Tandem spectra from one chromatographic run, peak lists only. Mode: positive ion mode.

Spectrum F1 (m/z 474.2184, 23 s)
Peak m/z;intensity
279.039;14
261.031;5
254.161;10
224.126;4
219.144;16
219.019;4
218.139;100
195.114;4
163.060;5
159.066;12
158.997;4
132.104;18
132.074;4
86.098;12
85.031;8

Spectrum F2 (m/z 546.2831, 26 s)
Peak m/z;intensity
546.288;21
495.761;4
489.178;4
366.109;7
365.105;56
360.141;6
343.233;10
326.171;7
325.222;5
270.183;4
262.157;4
261.155;18
259.092;6
258.148;5
241.131;5
241.081;5
240.134;16
231.098;23
230.150;9
215.142;4
212.137;4
203.102;6
185.127;4
133.061;4
130.106;7
129.103;100
102.054;6
84.082;13

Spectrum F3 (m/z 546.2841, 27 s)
Peak m/z;intensity
546.286;17
529.264;3
417.246;4
369.175;3
366.111;16
365.105;100
360.145;3
343.236;3
261.159;6
259.118;3
259.091;4
241.129;6
240.137;4
231.098;7
230.152;7
217.086;3
215.140;4
205.117;3
204.084;3
187.081;4
147.112;3
133.059;3
130.106;4
129.103;48
84.086;3

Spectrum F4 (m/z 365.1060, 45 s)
Peak m/z;intensity
365.107;100
188.070;11
146.062;8
144.082;4

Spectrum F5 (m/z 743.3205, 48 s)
Peak m/z;intensity
743.321;100
725.313;3
628.289;3
597.267;5
596.269;20
568.271;6
500.250;5
499.252;12
484.188;10
483.183;47
465.171;13
456.200;5
455.189;15
438.177;4
437.177;4
399.202;5
398.202;28
365.104;4
352.196;5
346.129;3
328.111;3
251.149;13
245.081;7
239.112;9
223.154;6
211.117;7
111.077;4
110.072;36

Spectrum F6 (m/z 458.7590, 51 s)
Peak m/z;intensity
458.760;6
443.267;8
436.224;4
379.214;4
357.217;5
339.200;7
315.166;13
298.133;5
297.155;8
286.140;4
258.146;5
244.094;4
243.135;9
240.135;21
238.118;5
198.125;5
197.127;7
186.124;16
183.151;4
169.096;7
141.101;5
139.089;6
132.103;9
130.107;7
129.103;100
102.057;9
86.099;5
84.082;15

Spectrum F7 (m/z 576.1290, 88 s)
Peak m/z;intensity
510.060;5
471.037;6
453.029;4
416.084;11
415.081;78
398.074;11
397.072;38
371.093;9
358.065;4
353.080;8
346.113;6
345.112;25
328.113;4
327.100;24
272.044;38
255.036;13
254.034;100
237.027;6
236.024;46
228.055;26
219.017;3
218.011;20
211.047;6
210.045;28
192.033;23
180.066;10
174.024;10
105.035;11

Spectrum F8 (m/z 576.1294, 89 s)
Peak m/z;intensity
453.025;6
416.082;9
415.081;49
398.077;6
397.068;31
371.089;6
353.081;5
345.115;19
327.104;26
278.033;4
273.055;4
272.044;19
255.032;15
254.034;100
237.027;6
236.023;38
228.058;24
218.013;19
211.043;4
210.043;28
193.040;3
192.033;16
180.067;9
174.023;9
105.036;9

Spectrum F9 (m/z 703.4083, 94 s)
Peak m/z;intensity
703.409;100
686.381;19
571.360;8
458.267;9
441.245;5
365.102;9
241.132;9
201.125;5
173.130;5

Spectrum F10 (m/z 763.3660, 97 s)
Peak m/z;intensity
763.363;100
747.347;6
746.345;10
745.360;7
614.315;28
519.300;13
503.283;10
487.265;6
486.261;11
407.206;8
406.213;31
370.239;6
358.165;18
330.153;7
312.160;9
278.117;12
260.107;19
246.078;7
245.077;31
242.186;21
199.071;6
129.102;54
86.097;5
84.082;9

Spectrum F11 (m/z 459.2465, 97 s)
Peak m/z;intensity
326.057;8
315.979;11
236.021;11
218.122;6
218.011;8
217.118;100
215.141;34
170.121;7
102.057;5
70.067;7

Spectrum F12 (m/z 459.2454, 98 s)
Peak m/z;intensity
333.990;8
315.979;10
310.061;7
308.044;5
297.970;8
280.048;6
262.034;5
254.034;33
243.134;6
236.022;18
218.120;8
218.013;17
217.119;100
215.141;42
200.002;6
199.107;8
197.127;8
129.060;5
102.057;7
86.097;9
70.067;11

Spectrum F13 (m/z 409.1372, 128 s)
Peak m/z;intensity
286.059;4
281.102;9
268.050;12
262.990;7
250.038;6
224.062;4
217.072;5
216.064;100
206.050;9
199.028;3
181.015;9
162.042;17
136.061;22

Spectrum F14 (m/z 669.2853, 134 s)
Peak m/z;intensity
623.033;16
622.030;100
572.314;5
571.310;22
554.284;8
458.221;19
424.256;6
373.134;5
356.107;6
345.144;9
226.079;5
198.087;6
135.003;6

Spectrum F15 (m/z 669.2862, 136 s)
Peak m/z;intensity
669.283;5
623.036;15
622.029;100
621.966;5
571.314;10
554.289;4
540.011;5
458.214;6
356.105;4
345.142;9
226.085;4

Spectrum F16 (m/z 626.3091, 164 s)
Peak m/z;intensity
624.032;24
623.032;100
622.029;9
611.245;4
559.019;4
542.009;2
541.011;13
540.008;3
513.329;2
512.330;6
483.185;3
478.992;4
477.997;2
455.191;2
413.976;2
394.971;3
393.969;2
385.274;4
384.273;18
369.140;6
367.244;5
258.109;3
243.108;4
241.082;3
226.083;2
183.150;3
174.137;2
84.045;2

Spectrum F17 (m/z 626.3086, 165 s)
Peak m/z;intensity
624.035;25
623.032;100
622.031;6
611.238;4
559.025;3
541.007;8
540.007;4
513.329;2
512.329;6
478.992;4
477.987;3
476.997;3
466.159;2
438.168;3
393.976;2
385.275;5
384.271;21
369.139;6
367.247;3
258.109;3
243.111;3
241.082;5
226.085;3
195.077;2
183.149;4
174.135;3
101.072;5
84.046;2

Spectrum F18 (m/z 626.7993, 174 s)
Peak m/z;intensity
625.041;9
624.034;100
623.034;46
595.219;6
542.015;8
541.013;8
513.318;12
477.991;6
448.147;10
415.976;6
386.255;7
385.256;51
370.142;5
369.144;13
368.231;9
337.120;5
241.081;13
217.119;5
213.083;6
175.118;9
101.073;5

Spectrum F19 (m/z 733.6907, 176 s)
Peak m/z;intensity
727.366;8
703.382;18
702.376;50
614.334;9
613.330;10
560.300;10
559.326;9
542.292;24
525.270;10
497.272;12
471.262;14
470.271;15
431.262;17
414.204;7
400.231;11
399.233;35
360.222;7
355.202;12
301.140;8
272.125;10
204.087;45
195.113;12
186.077;31
168.064;36
144.067;17
138.055;100
126.057;35
84.082;15

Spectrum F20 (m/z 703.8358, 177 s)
Peak m/z;intensity
598.265;15
597.264;25
529.292;8
528.297;33
527.294;100
526.222;10
518.765;10
518.263;24
510.254;8
509.235;11
411.197;9
405.709;17
372.153;10
340.161;22
312.173;12
311.183;21
301.120;9
285.120;9
258.108;10
255.143;9
229.132;9
226.117;13
217.119;8
212.105;15
187.072;19
172.108;15
159.076;21
155.083;17

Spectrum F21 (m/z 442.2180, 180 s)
Peak m/z;intensity
398.207;20
342.133;36
332.142;7
251.149;11
239.116;20
236.140;13
227.102;23
227.067;9
226.118;20
223.158;12
221.104;6
211.119;10
210.092;8
209.093;53
207.118;8
199.109;20
195.087;10
184.108;33
183.112;7
167.090;8
162.101;8
156.111;7
139.090;7
130.107;8
129.104;100
110.073;100
86.098;36
84.083;17

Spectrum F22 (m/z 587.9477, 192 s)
Peak m/z;intensity
557.925;8
554.259;10
551.924;9
548.256;10
542.593;7
542.255;9
531.918;8
398.202;13
342.128;10
325.210;9
307.202;13
305.182;10
277.191;17
261.145;14
251.151;9
239.114;10
230.140;35
227.102;8
212.128;20
196.132;11
194.116;10
192.101;8
164.110;14
148.061;9
129.103;14
111.075;8
110.072;100
86.097;12

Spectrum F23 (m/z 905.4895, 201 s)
Peak m/z;intensity
905.489;45
789.413;10
788.413;22
771.405;13
770.399;26
752.393;18
717.373;12
705.375;9
700.365;14
699.364;27
681.355;13
616.330;9
598.318;18
580.307;9
530.298;11
529.297;39
511.285;13
499.249;10
478.250;10
429.251;11
428.249;47
330.183;16
329.181;100
311.170;14
228.133;20
201.123;18
200.139;9
173.128;12

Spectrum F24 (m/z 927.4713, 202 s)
Peak m/z;intensity
927.470;100
828.396;3
586.197;2
457.160;2

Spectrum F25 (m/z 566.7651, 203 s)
Peak m/z;intensity
491.244;7
443.219;4
442.226;11
424.217;4
382.177;7
363.206;5
362.202;22
356.198;5
355.197;19
311.137;7
284.142;5
283.143;18
258.141;4
240.133;16
236.115;4
235.105;24
234.106;12
227.101;19
208.112;8
207.112;62
199.105;19
147.079;4
137.080;12
136.076;100
130.105;4
129.102;27
121.085;5
120.081;33

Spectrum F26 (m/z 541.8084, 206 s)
Peak m/z;intensity
531.289;4
530.288;16
528.270;3
513.280;3
512.279;8
510.261;2
502.293;4
431.221;5
303.128;7
297.189;3
245.130;15
244.127;100
227.100;10
216.133;20
216.096;17
199.070;3
198.123;4
197.127;3
183.146;3
181.060;2
169.132;4
148.078;3
147.075;42
130.049;10
129.102;14
105.066;5
84.082;4
70.067;7

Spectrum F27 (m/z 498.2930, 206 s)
Peak m/z;intensity
443.256;10
441.240;4
440.246;4
426.232;11
425.245;12
424.218;4
408.221;6
407.236;5
398.236;6
344.190;5
327.164;6
326.181;11
245.129;11
244.127;100
227.100;13
216.132;7
216.097;5
215.111;4
198.123;4
198.086;7
171.076;4
169.133;6
148.078;4
147.076;45
130.049;12
129.102;26
86.097;4
70.067;7

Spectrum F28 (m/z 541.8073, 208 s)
Peak m/z;intensity
531.290;4
530.287;14
528.273;2
512.275;7
510.263;2
502.293;3
431.219;4
315.199;3
303.126;7
297.189;3
245.130;11
244.126;100
227.100;10
217.136;3
216.132;19
216.095;18
199.070;3
198.122;5
183.147;3
181.059;3
169.131;4
148.077;4
147.075;42
130.049;12
129.101;16
105.066;6
84.081;4
70.067;7

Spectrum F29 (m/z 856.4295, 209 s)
Peak m/z;intensity
856.430;27
710.382;4
709.377;8
645.325;7
644.323;39
643.320;100
625.310;3
611.313;5
610.311;11
497.271;7
497.229;6
496.269;23
468.274;5
399.212;2
398.206;9
397.203;43
370.212;3
369.209;15
300.152;2
285.123;6
284.120;43
256.126;3
247.126;2
214.116;5
186.122;7
155.080;4

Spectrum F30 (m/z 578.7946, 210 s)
Peak m/z;intensity
537.250;32
507.239;42
397.206;49
396.705;79
389.176;43
388.197;31
368.213;28
324.152;93
301.172;27
293.179;31
283.163;72
265.152;53
263.171;40
255.129;33
246.141;32
244.127;43
235.140;100
234.130;34
227.101;37
226.116;95
225.119;28
216.121;42
212.125;36
198.119;34
188.090;61
173.127;44
133.059;89
86.096;62

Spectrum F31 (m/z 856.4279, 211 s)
Peak m/z;intensity
856.427;24
710.379;3
709.376;8
645.326;8
644.323;38
643.320;100
625.309;3
611.312;4
610.310;11
582.316;2
497.272;7
497.230;6
496.269;26
468.274;7
399.212;3
398.205;11
397.202;53
370.211;4
369.208;18
300.152;3
285.123;7
284.120;53
256.126;4
247.126;3
214.116;6
213.157;2
186.121;8
155.079;5

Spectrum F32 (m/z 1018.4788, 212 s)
Peak m/z;intensity
1018.476;22
1001.470;8
1000.468;18
982.456;4
966.451;4
965.450;12
964.445;20
935.437;5
934.435;9
718.328;6
688.317;4
645.325;7
644.322;35
643.320;100
605.247;4
497.273;5
496.269;15
398.205;5
397.203;23
369.207;6
340.145;7
323.138;4
322.135;23
312.151;8
304.124;4
294.140;8
292.124;5
284.120;14

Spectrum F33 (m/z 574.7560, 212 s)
Peak m/z;intensity
541.258;4
540.258;6
456.166;6
438.154;5
428.171;4
425.714;8
412.216;5
411.216;12
410.161;4
355.119;11
338.093;4
327.127;6
311.172;6
310.173;13
310.100;4
244.127;6
237.121;5
226.079;12
201.120;15
198.084;8
174.130;11
173.126;100
147.110;14
136.074;12
130.085;6
129.101;9
128.104;6
86.097;18

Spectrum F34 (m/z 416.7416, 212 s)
Peak m/z;intensity
390.179;9
389.174;29
324.683;11
292.123;10
274.112;8
264.129;28
260.192;19
249.154;12
247.103;26
246.119;13
227.117;12
226.114;100
219.108;6
202.082;11
199.121;5
198.120;44
158.134;5
157.131;61
147.110;29
136.073;41
130.084;22
129.100;18
115.085;33
101.070;8
87.100;5
86.096;51
84.080;11
70.066;16

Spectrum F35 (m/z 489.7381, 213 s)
Peak m/z;intensity
470.225;8
453.199;8
451.256;9
434.231;10
383.195;15
382.693;39
373.175;10
356.150;13
296.119;5
295.160;6
275.146;5
269.119;10
251.108;5
217.078;13
215.098;5
189.084;12
188.106;10
187.104;100
185.089;7
169.094;6
167.078;4
157.096;10
142.084;27
136.073;15
127.085;13
115.086;5
112.085;4
70.066;9

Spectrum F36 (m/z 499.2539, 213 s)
Peak m/z;intensity
437.228;14
429.224;18
411.177;21
409.238;17
389.176;25
342.196;17
325.151;20
324.149;100
296.155;22
283.159;42
246.139;14
227.099;45
226.114;49
213.156;37
212.125;21
199.105;18
198.122;15
195.109;39
188.088;21
185.162;74
185.089;22
170.078;18
157.095;18
136.073;28
133.059;81
126.052;15
86.096;43
70.066;18

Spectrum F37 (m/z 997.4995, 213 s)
Peak m/z;intensity
997.500;42
867.453;3
866.451;7
865.448;15
785.351;4
753.370;2
752.368;5
657.312;7
656.310;22
571.286;6
570.284;30
569.281;100
552.258;4
526.274;6
524.261;5
508.266;3
472.230;5
455.204;3
438.235;3
437.229;9
429.227;4
411.213;3
411.180;4
342.194;3
324.150;10
227.099;2
213.156;4
185.162;3

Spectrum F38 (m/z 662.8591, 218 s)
Peak m/z;intensity
647.384;10
646.885;10
549.641;8
521.289;20
520.786;32
511.778;7
401.178;7
365.212;6
312.189;17
286.156;12
285.152;70
267.143;10
257.160;7
245.113;14
244.126;26
226.117;29
212.147;6
211.142;27
187.090;7
186.087;100
183.148;39
159.096;7
158.091;64
141.066;19
129.102;12
113.073;7
86.098;7
70.066;10

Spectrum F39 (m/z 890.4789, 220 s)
Peak m/z;intensity
890.477;66
872.466;17
759.383;26
741.372;16
659.341;16
658.337;47
640.325;23
587.298;48
570.295;28
569.289;86
559.272;16
551.280;23
541.259;14
489.235;14
488.233;49
471.225;29
470.222;100
453.215;17
452.212;53
442.227;16
399.188;22
369.175;16
359.192;18
300.154;42
300.119;25
282.106;17
171.112;44
143.118;22

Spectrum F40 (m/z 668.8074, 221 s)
Peak m/z;intensity
668.813;4
622.028;5
617.321;7
548.752;5
548.246;10
547.745;17
546.284;6
499.214;10
498.712;53
498.211;86
489.701;6
449.725;13
449.224;24
441.669;6
417.245;9
352.160;4
342.198;8
288.200;6
244.134;14
243.133;65
225.122;8
216.141;11
215.138;100
212.104;6
197.129;11
184.107;5
86.097;6
70.066;5

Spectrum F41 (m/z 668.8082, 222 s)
Peak m/z;intensity
622.025;10
617.327;8
548.249;12
547.746;13
499.213;13
498.713;34
498.211;91
489.699;6
449.720;11
449.223;25
441.668;8
437.239;7
417.245;10
342.201;14
324.154;11
246.142;6
244.132;18
243.133;65
225.122;9
216.141;15
215.139;100
213.159;10
212.102;10
197.128;12
185.165;10
147.075;14
130.051;7
86.098;8

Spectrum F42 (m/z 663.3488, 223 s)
Peak m/z;intensity
643.373;14
625.362;5
621.366;5
544.305;5
524.318;10
504.244;5
427.262;5
426.250;5
425.249;10
416.213;4
354.213;11
311.173;6
245.132;13
244.129;100
233.128;5
227.103;13
226.119;16
216.133;6
198.124;7
185.165;5
173.128;5
169.133;5
147.076;28
130.049;11
129.103;10
101.071;5
86.097;4
70.066;6

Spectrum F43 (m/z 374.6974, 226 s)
Peak m/z;intensity
338.137;5
293.133;3
292.128;19
275.103;7
264.134;3
258.113;4
258.075;7
241.082;4
240.098;3
230.110;3
227.103;6
202.088;7
182.100;4
181.097;31
169.133;5
167.081;3
164.072;3
147.043;8
137.079;7
136.076;100
132.100;7
119.049;5
116.071;3
110.072;3
91.055;4
86.098;8
84.045;3
70.067;6

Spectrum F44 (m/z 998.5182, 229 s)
Peak m/z;intensity
998.518;100
982.497;7
981.486;15
851.471;10
830.419;8
829.417;33
828.410;57
811.385;11
738.424;19
737.421;31
709.430;8
681.359;6
625.342;17
624.336;53
603.307;6
596.339;11
568.318;6
567.315;22
526.273;9
525.269;26
455.233;14
454.231;51
426.234;5
396.226;6
372.188;6
356.166;11
355.162;63
226.120;30

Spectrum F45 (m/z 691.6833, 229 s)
Peak m/z;intensity
684.329;5
683.826;6
573.317;5
499.240;5
489.234;5
363.182;9
335.197;7
325.213;8
317.186;8
315.175;21
314.172;100
307.204;13
305.184;6
277.192;11
266.123;6
235.121;10
230.140;15
226.119;5
218.120;8
217.119;58
212.130;5
207.126;7
196.134;6
195.115;6
183.152;7
110.073;11
101.072;6
70.067;5

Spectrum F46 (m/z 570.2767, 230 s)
Peak m/z;intensity
565.229;39
547.223;39
537.235;12
529.205;23
511.202;18
481.185;10
437.205;10
434.189;17
416.178;19
380.159;12
347.174;22
338.139;18
328.225;26
283.143;10
274.114;11
260.112;12
237.123;31
227.104;12
197.130;22
183.150;19
169.135;49
166.087;100
155.081;14
129.105;14
120.082;60
101.072;26
84.046;16
70.067;16

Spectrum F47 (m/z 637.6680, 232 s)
Peak m/z;intensity
629.817;8
517.227;8
516.734;13
494.221;8
397.166;8
363.181;17
355.237;9
315.177;17
314.173;90
296.162;12
266.128;14
235.122;16
227.177;16
218.123;10
217.121;100
216.099;8
207.125;8
200.186;8
199.182;47
199.110;9
183.151;14
159.093;8
155.094;8
110.073;22
101.072;17
86.099;28
84.046;8
70.067;11

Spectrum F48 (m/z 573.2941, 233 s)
Peak m/z;intensity
531.808;18
531.300;11
530.797;17
516.803;15
500.359;34
387.275;44
327.161;11
309.150;15
306.147;10
288.207;19
284.124;11
279.136;28
271.180;16
242.151;16
230.149;10
229.119;18
226.158;22
226.123;13
202.129;13
201.126;100
192.105;12
185.166;18
175.121;33
156.107;10
136.079;13
131.119;19
129.104;32
86.099;46

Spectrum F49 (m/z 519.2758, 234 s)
Peak m/z;intensity
501.361;31
500.361;70
492.292;23
491.790;31
477.796;18
468.943;16
458.935;26
388.276;26
387.275;100
337.146;25
327.161;44
309.149;52
307.132;25
291.134;17
288.205;44
279.137;81
271.180;35
258.111;16
226.120;38
213.162;17
201.125;28
196.110;25
196.063;16
185.167;28
175.121;71
129.103;23
86.099;38
84.083;18

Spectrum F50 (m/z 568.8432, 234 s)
Peak m/z;intensity
468.249;34
453.237;21
436.228;21
435.229;85
406.222;19
405.219;75
397.214;24
372.182;26
369.216;20
354.170;51
337.158;20
336.157;62
326.173;22
308.164;29
306.147;89
284.127;100
278.152;31
247.131;56
230.140;32
230.117;96
226.121;36
213.089;23
155.083;24
148.063;70
130.051;21
129.104;43
102.057;23
86.098;45

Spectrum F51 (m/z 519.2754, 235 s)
Peak m/z;intensity
516.798;9
501.366;10
500.360;38
491.794;8
388.278;11
387.274;50
327.164;13
309.147;17
288.206;31
279.136;23
271.179;19
258.111;12
229.122;11
226.120;13
214.158;11
202.128;12
201.125;100
196.110;10
185.166;20
183.115;12
175.120;53
158.094;11
156.106;16
141.104;14
129.103;10
102.057;9
86.099;37
84.082;12

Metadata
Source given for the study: food fermentation metagenome
Instrument: maXis
Preparation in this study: Ethanol extraction (FoodOmics protocol); C18 reversed-phase UHPLC on a Bruker maXis Impact QTOF, positive polarity, LC-MS and LC-MS/MS.
This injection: extract: ethanol; method: C18 RP-UHPLC, positive mode, Bruker maXis Impact; material: yogurt (milk with yogurt culture); treatment: fermented with yogurt culture
Study: Qiime2 Metabolomics Plugin - Tutorial - Longitudinal Data
